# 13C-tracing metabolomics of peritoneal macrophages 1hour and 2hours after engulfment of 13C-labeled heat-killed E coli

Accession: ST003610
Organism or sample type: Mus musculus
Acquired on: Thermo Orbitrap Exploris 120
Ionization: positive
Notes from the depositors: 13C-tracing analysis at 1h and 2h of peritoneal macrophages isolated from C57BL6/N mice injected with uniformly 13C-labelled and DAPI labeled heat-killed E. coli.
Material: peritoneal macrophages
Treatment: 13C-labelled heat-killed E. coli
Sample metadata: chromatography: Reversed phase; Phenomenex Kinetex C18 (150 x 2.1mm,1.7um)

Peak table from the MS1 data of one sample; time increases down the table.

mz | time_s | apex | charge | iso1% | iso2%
181.996 | 26 | 1.0e5 | - | - | -
130.967 | 26 | 2.4e5 | - | - | -
115.964 | 26 | 1.9e5 | - | - | -
204.967 | 26 | 1.1e5 | - | - | -
97.515 | 27 | 8.3e5 | - | - | -
102.034 | 27 | 4.6e5 | - | - | -
158.003 | 27 | 3.2e5 | - | - | -
91.505 | 27 | 2.0e5 | - | - | -
68.994 | 27 | 3.0e5 | - | - | -
156.966 | 27 | 1.4e5 | - | - | -
156.991 | 27 | 1.3e5 | - | - | -
202.078 | 28 | 8.3e5 | - | - | -
118.528 | 28 | 4.6e5 | - | - | -
159.965 | 28 | 8.0e4 | - | - | -
201.008 | 28 | 3.2e5 | - | - | -
176.972 | 29 | 5.5e5 | - | - | -
148.977 | 29 | 2.3e5 | - | - | -
115.964 | 29 | 1.9e5 | - | - | -
100.510 | 29 | 1.1e6 | - | - | -
186.956 | 29 | 8.0e5 | - | - | -
171.993 | 29 | 3.6e5 | - | - | -
158.003 | 29 | 3.4e5 | 1 | 5 | -
87.004 | 30 | 8.5e5 | - | - | -
109.023 | 30 | 2.2e5 | 1 | 15 | -
89.505 | 30 | 8.7e4 | - | - | -
111.020 | 30 | 1.5e6 | - | - | -
111.020 | 30 | 1.5e6 | - | - | -
97.515 | 31 | 8.2e5 | 1 | 7 | 3
88.509 | 31 | 4.8e5 | 1 | 8 | -
131.974 | 31 | 6.0e5 | - | - | -
246.789 | 31 | 2.0e5 | 3 | 42 | -
259.143 | 32 | 9.7e4 | - | - | -
102.034 | 32 | 1.6e6 | - | - | -
202.629 | 32 | 8.4e4 | - | - | -
129.020 | 32 | 3.0e5 | - | - | -
271.916 | 32 | 1.3e5 | - | - | -
143.091 | 32 | 1.0e5 | - | - | -
231.140 | 32 | 8.9e4 | - | - | -
207.111 | 32 | 8.8e4 | - | - | -
255.939 | 33 | 5.4e5 | 1 | 11 | -
184.986 | 33 | 3.7e5 | - | - | -
273.949 | 33 | 2.1e5 | - | - | -
296.966 | 33 | 1.5e5 | - | - | -
191.116 | 33 | 1.3e5 | - | - | -
140.526 | 33 | 1.1e5 | - | - | -
134.076 | 33 | 1.0e5 | - | - | -
143.597 | 33 | 1.0e5 | - | - | -
284.172 | 33 | 9.0e4 | - | - | -
229.142 | 33 | 8.8e4 | - | - | -
209.624 | 33 | 7.9e4 | - | - | -
158.961 | 33 | 1.6e6 | - | - | -
103.561 | 33 | 1.5e6 | - | - | -
74.033 | 33 | 1.1e6 | - | - | -
142.590 | 33 | 9.3e5 | - | - | -
156.593 | 33 | 8.3e5 | 2 | 15 | -
124.041 | 33 | 5.7e5 | - | - | -
333.003 | 33 | 3.9e5 | 1 | 21 | 26
103.055 | 33 | 3.6e5 | - | - | -
103.552 | 33 | 3.4e5 | - | - | -
89.107 | 33 | 2.5e5 | - | - | -
260.010 | 33 | 2.5e5 | - | - | -
170.047 | 33 | 2.5e5 | - | - | -
138.108 | 33 | 2.4e5 | - | - | -
103.053 | 33 | 2.4e5 | - | - | -
127.003 | 33 | 2.1e5 | - | - | -
82.039 | 33 | 1.6e5 | - | - | -
309.975 | 33 | 1.5e5 | - | - | -
147.516 | 33 | 1.4e5 | - | - | -
423.955 | 33 | 1.4e5 | - | - | -
259.975 | 33 | 1.4e5 | - | - | -
104.031 | 33 | 1.3e5 | - | - | -
309.987 | 33 | 1.2e5 | - | - | -
149.597 | 33 | 1.1e5 | - | - | -
92.044 | 33 | 1.1e5 | - | - | -
227.944 | 33 | 9.9e4 | - | - | -
92.040 | 33 | 9.9e4 | - | - | -
215.145 | 33 | 9.5e4 | - | - | -
114.559 | 33 | 9.2e4 | - | - | -
184.961 | 33 | 9.1e4 | - | - | -
293.136 | 33 | 8.9e4 | - | - | -
192.124 | 33 | 8.9e4 | - | - | -
182.962 | 33 | 8.8e4 | - | - | -
325.965 | 33 | 8.6e4 | - | - | -
128.520 | 33 | 7.7e4 | - | - | -
143.997 | 33 | 1.4e6 | - | - | -
239.967 | 33 | 1.4e6 | 1 | 14 | 17
100.025 | 33 | 1.2e6 | 1 | 10 | 13
129.020 | 33 | 1.2e6 | 1 | 10 | -
72.028 | 33 | 9.2e5 | - | - | -
141.051 | 33 | 9.2e5 | 1 | 9 | 12
84.038 | 33 | 8.1e5 | - | - | -
146.030 | 33 | 7.8e5 | 1 | 17 | 22
257.977 | 33 | 7.4e5 | - | - | -
111.010 | 33 | 7.4e5 | - | - | -
82.014 | 33 | 5.9e5 | - | - | -
88.023 | 33 | 5.7e5 | - | - | -
110.542 | 33 | 5.0e5 | - | - | -
96.553 | 33 | 4.9e5 | - | - | -
91.045 | 33 | 4.3e5 | - | - | -
272.942 | 33 | 4.2e5 | - | - | -
218.984 | 33 | 4.1e5 | - | - | -
103.051 | 33 | 4.1e5 | - | - | -
216.951 | 33 | 4.0e5 | - | - | -
244.947 | 33 | 3.9e5 | - | - | -
84.960 | 33 | 3.2e5 | - | - | -
82.022 | 33 | 3.2e5 | - | - | -
111.039 | 33 | 3.1e5 | - | - | -
168.051 | 33 | 3.0e5 | - | - | -
92.522 | 33 | 2.9e5 | - | - | -
139.527 | 33 | 2.9e5 | - | - | -
95.546 | 33 | 2.8e5 | - | - | -
111.550 | 33 | 2.7e5 | - | - | -
97.992 | 33 | 2.5e5 | - | - | -
280.993 | 33 | 2.5e5 | - | - | -
170.066 | 33 | 2.5e5 | - | - | -
104.560 | 33 | 2.3e5 | - | - | -
286.958 | 33 | 2.3e5 | - | - | -
92.043 | 33 | 2.3e5 | - | - | -
104.062 | 33 | 2.2e5 | - | - | -
136.008 | 33 | 2.1e5 | - | - | -
118.035 | 33 | 2.1e5 | - | - | -
80.034 | 33 | 2.1e5 | - | - | -
165.051 | 33 | 2.1e5 | - | - | -
250.960 | 33 | 2.0e5 | - | - | -
216.632 | 33 | 1.9e5 | - | - | -
119.014 | 33 | 1.8e5 | - | - | -
164.067 | 33 | 1.8e5 | - | - | -
92.053 | 33 | 1.8e5 | - | - | -
104.061 | 33 | 1.8e5 | - | - | -
99.034 | 33 | 1.8e5 | - | - | -
75.032 | 33 | 1.8e5 | - | - | -
283.026 | 33 | 1.7e5 | - | - | -
234.961 | 33 | 1.7e5 | - | - | -
353.947 | 33 | 1.6e5 | - | - | -
235.000 | 33 | 1.5e5 | - | - | -
91.024 | 33 | 1.4e5 | - | - | -
185.023 | 33 | 1.2e5 | - | - | -
142.035 | 33 | 1.2e5 | - | - | -
104.542 | 33 | 1.2e5 | - | - | -
139.018 | 33 | 1.1e5 | - | - | -
198.940 | 33 | 1.1e5 | - | - | -
162.007 | 33 | 1.1e5 | - | - | -
90.028 | 33 | 1.0e5 | - | - | -
245.995 | 33 | 1.0e5 | - | - | -
220.202 | 33 | 1.0e5 | - | - | -
220.981 | 33 | 9.6e4 | - | - | -
284.047 | 33 | 9.1e4 | - | - | -
170.041 | 33 | 8.2e4 | - | - | -
130.522 | 33 | 8.1e4 | - | - | -
99.531 | 33 | 1.6e6 | - | - | -
102.571 | 33 | 1.2e6 | - | - | -
91.028 | 33 | 1.0e6 | - | - | -
71.529 | 33 | 7.8e5 | - | - | -
108.571 | 33 | 6.6e5 | - | - | -
244.129 | 33 | 3.7e5 | - | - | -
131.082 | 33 | 2.7e5 | - | - | -
92.541 | 33 | 2.6e5 | - | - | -
166.114 | 33 | 2.4e5 | - | - | -
70.514 | 33 | 1.8e5 | - | - | -
71.531 | 33 | 1.6e5 | - | - | -
166.600 | 33 | 1.6e5 | - | - | -
97.552 | 33 | 1.2e5 | - | - | -
79.520 | 33 | 1.1e5 | - | - | -
111.558 | 33 | 1.0e5 | - | - | -
125.086 | 33 | 9.6e4 | - | - | -
173.092 | 33 | 8.5e4 | - | - | -
248.160 | 34 | 1.6e6 | 1 | 9 | -
129.576 | 34 | 1.3e6 | - | - | -
232.140 | 34 | 1.2e6 | - | - | -
258.145 | 34 | 1.2e6 | 1 | 11 | 8
243.109 | 34 | 1.1e6 | - | - | -
124.584 | 34 | 1.0e6 | - | - | -
275.171 | 34 | 9.7e5 | 1 | 12 | -
138.089 | 34 | 9.1e5 | - | - | -
276.155 | 34 | 8.2e5 | - | - | -
261.156 | 34 | 8.0e5 | - | - | -
115.579 | 34 | 7.7e5 | - | - | -
131.579 | 34 | 6.5e5 | - | - | -
257.124 | 34 | 5.9e5 | - | - | -
213.098 | 34 | 5.9e5 | - | - | -
163.084 | 34 | 5.6e5 | - | - | -
289.162 | 34 | 5.4e5 | - | - | -
146.165 | 34 | 3.9e5 | - | - | -
262.140 | 34 | 3.8e5 | - | - | -
270.120 | 34 | 3.4e5 | - | - | -
129.102 | 34 | 3.4e5 | - | - | -
122.058 | 34 | 3.0e5 | - | - | -
138.581 | 34 | 2.5e5 | - | - | -
129.594 | 34 | 2.5e5 | - | - | -
303.177 | 34 | 2.4e5 | - | - | -
129.582 | 34 | 2.3e5 | - | - | -
272.135 | 34 | 1.9e5 | - | - | -
114.061 | 34 | 1.7e5 | - | - | -
118.078 | 34 | 1.7e5 | - | - | -
113.090 | 34 | 1.6e5 | - | - | -
267.629 | 34 | 1.6e5 | - | - | -
116.574 | 34 | 1.5e5 | - | - | -
148.110 | 34 | 1.4e5 | - | - | -
145.085 | 34 | 1.2e5 | - | - | -
87.081 | 34 | 1.2e5 | - | - | -
230.125 | 34 | 1.2e5 | - | - | -
202.119 | 34 | 9.6e4 | - | - | -
158.087 | 34 | 9.1e4 | - | - | -
222.152 | 34 | 8.5e4 | - | - | -
187.108 | 34 | 8.5e4 | - | - | -
122.587 | 34 | 1.5e6 | - | - | -
116.071 | 34 | 1.3e6 | - | - | -
115.087 | 34 | 7.0e5 | - | - | -
325.160 | 34 | 6.6e5 | - | - | -
215.088 | 34 | 5.5e5 | - | - | -
123.582 | 34 | 5.4e5 | - | - | -
276.167 | 34 | 5.4e5 | - | - | -
143.579 | 34 | 4.3e5 | - | - | -
244.166 | 34 | 4.0e5 | - | - | -
161.128 | 34 | 3.7e5 | - | - | -
153.133 | 34 | 3.3e5 | - | - | -
163.108 | 34 | 3.1e5 | - | - | -
284.135 | 34 | 3.0e5 | - | - | -
138.587 | 34 | 2.7e5 | - | - | -
170.092 | 34 | 2.7e5 | - | - | -
136.146 | 34 | 2.6e5 | - | - | -
201.072 | 34 | 2.5e5 | - | - | -
113.053 | 34 | 1.9e5 | - | - | -
304.161 | 34 | 1.9e5 | - | - | -
309.166 | 34 | 1.4e5 | - | - | -
250.122 | 34 | 1.3e5 | - | - | -
121.069 | 34 | 1.2e5 | - | - | -
203.223 | 34 | 7.8e4 | - | - | -
131.129 | 34 | 3.6e5 | - | - | -
298.187 | 34 | 2.3e5 | - | - | -
240.132 | 34 | 2.3e5 | - | - | -
226.117 | 34 | 2.0e5 | - | - | -
347.142 | 34 | 1.6e5 | - | - | -
177.061 | 34 | 1.5e6 | - | - | -
327.052 | 34 | 1.5e6 | - | - | -
204.957 | 34 | 1.2e6 | - | - | -
408.919 | 34 | 1.1e6 | - | - | -
340.932 | 34 | 1.1e6 | - | - | -
259.064 | 34 | 8.9e5 | - | - | -
476.907 | 34 | 7.7e5 | - | - | -
313.036 | 34 | 7.3e5 | - | - | -
544.894 | 34 | 6.3e5 | - | - | -
612.882 | 34 | 6.2e5 | - | - | -
155.079 | 34 | 6.0e5 | - | - | -
220.934 | 34 | 4.9e5 | - | - | -
680.869 | 34 | 4.5e5 | - | - | -
748.857 | 34 | 3.5e5 | - | - | -
492.882 | 34 | 3.0e5 | - | - | -
560.870 | 34 | 2.8e5 | - | - | -
424.895 | 34 | 2.8e5 | - | - | -
628.858 | 34 | 2.4e5 | - | - | -
816.844 | 34 | 2.2e5 | - | - | -
193.035 | 34 | 1.9e5 | - | - | -
463.026 | 35 | 7.9e5 | - | - | -
531.014 | 35 | 7.7e5 | - | - | -
395.039 | 35 | 6.6e5 | - | - | -
178.059 | 35 | 5.8e5 | - | - | -
599.002 | 35 | 5.8e5 | - | - | -
666.989 | 35 | 5.1e5 | - | - | -
200.041 | 35 | 4.7e5 | - | - | -
245.048 | 35 | 4.3e5 | - | - | -
516.998 | 35 | 4.3e5 | - | - | -
449.011 | 35 | 4.0e5 | - | - | -
207.051 | 35 | 3.9e5 | - | - | -
381.023 | 35 | 3.8e5 | - | - | -
734.977 | 35 | 3.6e5 | - | - | -
584.986 | 35 | 2.8e5 | - | - | -
802.964 | 35 | 2.8e5 | - | - | -
343.025 | 35 | 2.8e5 | - | - | -
652.974 | 35 | 2.4e5 | - | - | -
288.919 | 35 | 2.1e5 | - | - | -
696.845 | 35 | 2.1e5 | - | - | -
720.961 | 35 | 2.0e5 | - | - | -
767.842 | 35 | 1.9e5 | - | - | -
411.013 | 35 | 1.7e5 | - | - | -
870.952 | 35 | 1.6e5 | - | - | -
546.988 | 35 | 1.6e5 | - | - | -
275.038 | 35 | 1.4e5 | - | - | -
657.873 | 35 | 1.2e5 | - | - | -
906.826 | 35 | 1.5e6 | 1 | 17 | -
710.851 | 35 | 1.4e6 | - | - | -
752.831 | 35 | 1.3e6 | - | - | -
676.857 | 35 | 1.2e6 | - | - | -
778.838 | 35 | 1.2e6 | 1 | 25 | -
744.845 | 35 | 1.2e6 | - | - | -
922.800 | 35 | 1.2e6 | - | - | -
684.844 | 35 | 1.1e6 | - | - | -
642.863 | 35 | 1.0e6 | - | - | -
820.819 | 35 | 9.3e5 | - | - | -
668.870 | 35 | 9.0e5 | - | - | -
812.832 | 35 | 8.6e5 | - | - | -
736.858 | 35 | 8.3e5 | - | - | -
846.826 | 35 | 7.4e5 | - | - | -
726.825 | 35 | 5.8e5 | - | - | -
794.812 | 35 | 5.7e5 | - | - | -
888.806 | 35 | 5.7e5 | - | - | -
608.869 | 35 | 4.3e5 | - | - | -
616.856 | 35 | 4.1e5 | - | - | -
70.542 | 35 | 3.3e5 | - | - | -
425.215 | 35 | 2.7e5 | - | - | -
78.096 | 35 | 2.5e5 | - | - | -
336.015 | 35 | 2.1e5 | - | - | -
733.848 | 35 | 1.9e5 | - | - | -
479.000 | 35 | 1.7e5 | - | - | -
539.978 | 35 | 1.7e5 | - | - | -
614.976 | 35 | 1.6e5 | - | - | -
268.028 | 35 | 1.6e5 | - | - | -
404.003 | 35 | 1.6e5 | - | - | -
198.190 | 35 | 1.5e5 | - | - | -
471.991 | 35 | 1.4e5 | - | - | -
329.010 | 35 | 1.3e5 | - | - | -
122.925 | 35 | 1.6e6 | - | - | -
106.951 | 35 | 1.5e6 | - | - | -
462.862 | 35 | 1.4e6 | - | - | -
394.874 | 35 | 1.4e6 | - | - | -
734.812 | 35 | 9.9e5 | - | - | -
530.849 | 35 | 9.9e5 | - | - | -
666.824 | 35 | 9.4e5 | - | - | -
760.820 | 35 | 9.3e5 | - | - | -
802.799 | 35 | 8.3e5 | - | - | -
598.837 | 35 | 8.0e5 | - | - | -
326.887 | 35 | 7.3e5 | - | - | -
828.808 | 35 | 6.4e5 | - | - | -
870.787 | 35 | 6.1e5 | - | - | -
190.912 | 35 | 5.7e5 | - | - | -
260.897 | 35 | 4.1e5 | - | - | -
896.794 | 35 | 4.0e5 | - | - | -
305.001 | 35 | 3.9e5 | - | - | -
938.775 | 35 | 3.7e5 | - | - | -
964.782 | 35 | 2.4e5 | - | - | -
753.333 | 35 | 2.2e5 | - | - | -
124.923 | 35 | 1.7e5 | - | - | -
624.847 | 36 | 1.5e6 | - | - | -
692.833 | 36 | 1.1e6 | - | - | -
189.135 | 36 | 6.0e5 | - | - | -
750.789 | 36 | 3.0e5 | - | - | -
197.101 | 36 | 3.0e5 | - | - | -
818.777 | 36 | 2.7e5 | - | - | -
274.873 | 36 | 2.5e5 | - | - | -
280.092 | 36 | 1.5e6 | - | - | -
246.156 | 36 | 1.1e6 | 1 | 8 | -
123.594 | 36 | 1.0e6 | - | - | -
164.008 | 36 | 8.1e5 | - | - | -
206.894 | 36 | 8.1e5 | - | - | -
246.181 | 36 | 7.4e5 | - | - | -
112.896 | 36 | 7.0e5 | - | - | -
261.088 | 36 | 7.0e5 | - | - | -
150.014 | 36 | 6.8e5 | - | - | -
207.972 | 36 | 6.6e5 | - | - | -
185.990 | 36 | 6.6e5 | - | - | -
98.919 | 36 | 4.0e5 | - | - | -
283.070 | 36 | 3.9e5 | - | - | -
237.973 | 36 | 3.7e5 | - | - | -
222.029 | 36 | 3.6e5 | - | - | -
244.871 | 36 | 3.4e5 | - | - | -
260.197 | 36 | 3.3e5 | - | - | -
223.946 | 36 | 2.8e5 | - | - | -
268.163 | 36 | 2.7e5 | - | - | -
196.878 | 36 | 2.6e5 | - | - | -
201.964 | 36 | 1.9e5 | - | - | -
290.146 | 36 | 1.6e5 | - | - | -
277.062 | 36 | 1.5e5 | - | - | -
214.969 | 36 | 1.3e5 | - | - | -
178.009 | 36 | 1.5e6 | 1 | 7 | -
222.889 | 36 | 1.3e6 | - | - | -
90.055 | 36 | 1.3e6 | - | - | -
260.172 | 36 | 1.1e6 | - | - | -
106.050 | 36 | 9.8e5 | - | - | -
169.058 | 36 | 9.3e5 | - | - | -
133.061 | 36 | 8.6e5 | - | - | -
177.025 | 36 | 8.0e5 | - | - | -
155.043 | 36 | 7.3e5 | - | - | -
191.040 | 36 | 7.2e5 | - | - | -
280.847 | 36 | 7.2e5 | - | - | -
239.106 | 36 | 6.9e5 | - | - | -
82.945 | 36 | 6.3e5 | - | - | -
238.863 | 36 | 6.3e5 | - | - | -
257.949 | 36 | 5.3e5 | - | - | -
282.844 | 36 | 5.2e5 | - | - | -
296.821 | 36 | 5.0e5 | - | - | -
234.108 | 36 | 4.9e5 | - | - | -
224.886 | 36 | 4.8e5 | - | - | -
198.862 | 36 | 4.7e5 | - | - | -
138.907 | 36 | 4.6e5 | - | - | -
199.991 | 36 | 4.4e5 | - | - | -
204.098 | 36 | 3.4e5 | - | - | -
255.145 | 36 | 3.2e5 | - | - | -
298.818 | 36 | 3.0e5 | - | - | -
193.082 | 36 | 2.9e5 | - | - | -
163.978 | 36 | 2.7e5 | - | - | -
140.904 | 36 | 2.5e5 | - | - | -
226.080 | 36 | 2.5e5 | - | - | -
193.983 | 36 | 2.4e5 | - | - | -
273.923 | 36 | 2.4e5 | - | - | -
207.014 | 36 | 2.3e5 | - | - | -
240.860 | 36 | 2.2e5 | - | - | -
171.982 | 36 | 2.2e5 | - | - | -
220.093 | 36 | 2.2e5 | - | - | -
256.090 | 36 | 2.2e5 | - | - | -
259.946 | 36 | 1.9e5 | - | - | -
